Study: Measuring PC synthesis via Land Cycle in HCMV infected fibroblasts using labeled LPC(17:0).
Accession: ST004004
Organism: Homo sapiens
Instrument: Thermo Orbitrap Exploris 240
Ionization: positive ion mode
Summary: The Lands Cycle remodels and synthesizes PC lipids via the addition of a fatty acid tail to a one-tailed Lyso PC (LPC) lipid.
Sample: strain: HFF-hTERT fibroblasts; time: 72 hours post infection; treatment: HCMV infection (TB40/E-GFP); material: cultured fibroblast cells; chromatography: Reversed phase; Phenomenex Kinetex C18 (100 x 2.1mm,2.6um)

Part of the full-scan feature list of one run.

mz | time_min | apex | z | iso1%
850.6669 | 8.89 | 9.3e4 | - | -
736.6806 | 8.89 | 9.3e4 | - | -
617.5500 | 8.89 | 9.2e4 | - | -
850.7482 | 8.89 | 8.9e4 | - | -
635.5008 | 8.91 | 6.6e5 | 1 | 34
684.6494 | 8.91 | 6.1e5 | 1 | 47
656.6184 | 8.91 | 4.9e5 | 1 | 53
341.3049 | 8.91 | 4.7e5 | 1 | 24
1216.0641 | 8.91 | 3.8e5 | 1 | 95
313.2736 | 8.91 | 2.7e5 | - | -
687.5140 | 8.91 | 2.6e5 | 1 | 34
666.5724 | 8.91 | 1.6e5 | - | -
670.6338 | 8.91 | 1.6e5 | - | -
641.5822 | 8.91 | 1.2e5 | - | -
780.5508 | 8.91 | 7.9e4 | - | -
717.5902 | 8.91 | 7.8e4 | - | -
722.5267 | 8.91 | 7.2e4 | - | -
697.6531 | 8.91 | 7.1e4 | - | -
677.4852 | 8.92 | 1.1e5 | - | -
1009.8030 | 8.92 | 1.1e5 | 1 | 57
679.4303 | 8.92 | 1.1e5 | - | -
628.5871 | 8.92 | 8.9e4 | - | -
579.5822 | 8.95 | 1.6e5 | - | -
784.6654 | 8.95 | 9.3e4 | - | -
898.6855 | 8.95 | 8.2e4 | - | -
763.5459 | 8.95 | 7.7e4 | - | -
603.5323 | 8.96 | 4.5e5 | 1 | 36
563.5397 | 8.96 | 3.3e5 | 1 | 40
606.6184 | 8.96 | 3.2e5 | 1 | 45
682.6704 | 8.96 | 2.0e5 | 1 | 38
861.7095 | 8.96 | 1.8e5 | - | -
728.5586 | 8.96 | 1.3e5 | 1 | 59
956.6706 | 8.96 | 1.2e5 | 1 | 82
908.6699 | 8.96 | 8.2e4 | - | -
776.5582 | 8.96 | 8.1e4 | - | -
827.6717 | 8.96 | 7.9e4 | - | -
660.5928 | 8.96 | 7.7e4 | - | -
802.6175 | 8.96 | 7.4e4 | - | -
669.5426 | 8.98 | 3.3e5 | 1 | 47
581.5503 | 8.98 | 3.0e5 | 1 | 42
850.7097 | 8.98 | 2.8e5 | 1 | 45
748.6807 | 8.98 | 1.8e5 | 1 | 52
645.6187 | 8.98 | 1.7e5 | - | -
725.7492 | 8.98 | 1.0e5 | - | -
729.7123 | 8.98 | 6.4e4 | - | -
664.5873 | 8.99 | 3.5e5 | 1 | 42
665.5688 | 8.99 | 3.5e5 | - | -
646.6107 | 8.99 | 2.8e5 | 1 | 45
828.7279 | 8.99 | 2.4e5 | 1 | 57
650.5740 | 8.99 | 1.3e5 | - | -
339.2893 | 8.99 | 1.1e5 | - | -
682.6342 | 8.99 | 8.2e4 | - | -
661.5166 | 8.99 | 8.1e4 | - | -
647.5592 | 8.99 | 7.8e4 | - | -
797.6254 | 8.99 | 6.7e4 | - | -
536.5401 | 9.00 | 6.8e5 | 1 | 40
740.6759 | 9.00 | 5.7e5 | 1 | 46
724.6810 | 9.00 | 5.4e5 | 1 | 53
744.7072 | 9.00 | 3.1e5 | 1 | 48
660.6139 | 9.00 | 2.5e5 | 1 | 54
932.6702 | 9.00 | 2.0e5 | 1 | 73
792.6704 | 9.00 | 2.0e5 | 1 | 51
674.6441 | 9.00 | 1.9e5 | 1 | 60
656.6337 | 9.00 | 1.8e5 | - | -
691.5268 | 9.00 | 1.8e5 | 1 | 52
696.6257 | 9.00 | 1.4e5 | - | -
668.6550 | 9.00 | 1.3e5 | - | -
710.6653 | 9.00 | 1.0e5 | - | -
954.6524 | 9.00 | 9.6e4 | 1 | 65
876.7638 | 9.00 | 7.6e4 | 1 | 75
605.5502 | 9.02 | 6.6e5 | 1 | 40
509.4564 | 9.02 | 4.7e5 | 1 | 32
752.5581 | 9.02 | 2.7e5 | 1 | 43
752.6757 | 9.02 | 1.8e5 | 1 | 65
668.5822 | 9.02 | 1.3e5 | 1 | 46
654.6157 | 9.02 | 9.7e4 | - | -
733.7539 | 9.02 | 7.9e4 | - | -
632.6339 | 9.03 | 6.9e5 | 1 | 48
690.6027 | 9.03 | 6.4e4 | - | -
817.7162 | 9.04 | 4.8e5 | 1 | 58
672.6261 | 9.04 | 4.2e5 | 1 | 47
862.7101 | 9.04 | 3.6e5 | 1 | 47
840.7274 | 9.04 | 2.8e5 | 1 | 48
751.7646 | 9.04 | 2.1e5 | 1 | 62
560.5763 | 9.04 | 1.6e5 | - | -
676.6404 | 9.04 | 8.1e4 | - | -
777.7601 | 9.04 | 7.4e4 | - | -
737.7490 | 9.06 | 5.1e5 | 1 | 56
763.7451 | 9.06 | 1.8e5 | - | -
662.6253 | 9.06 | 1.4e5 | - | -
723.7333 | 9.06 | 1.1e5 | - | -
786.6365 | 9.06 | 6.5e4 | - | -
600.6076 | 9.06 | 6.4e4 | - | -
740.5587 | 9.07 | 2.1e5 | 1 | 43
607.5660 | 9.07 | 1.2e5 | - | -
839.6982 | 9.07 | 1.1e5 | - | -
958.6858 | 9.07 | 8.5e4 | - | -
764.5583 | 9.07 | 7.6e4 | - | -
708.6286 | 9.07 | 6.3e4 | - | -
702.5431 | 9.09 | 2.0e5 | - | -
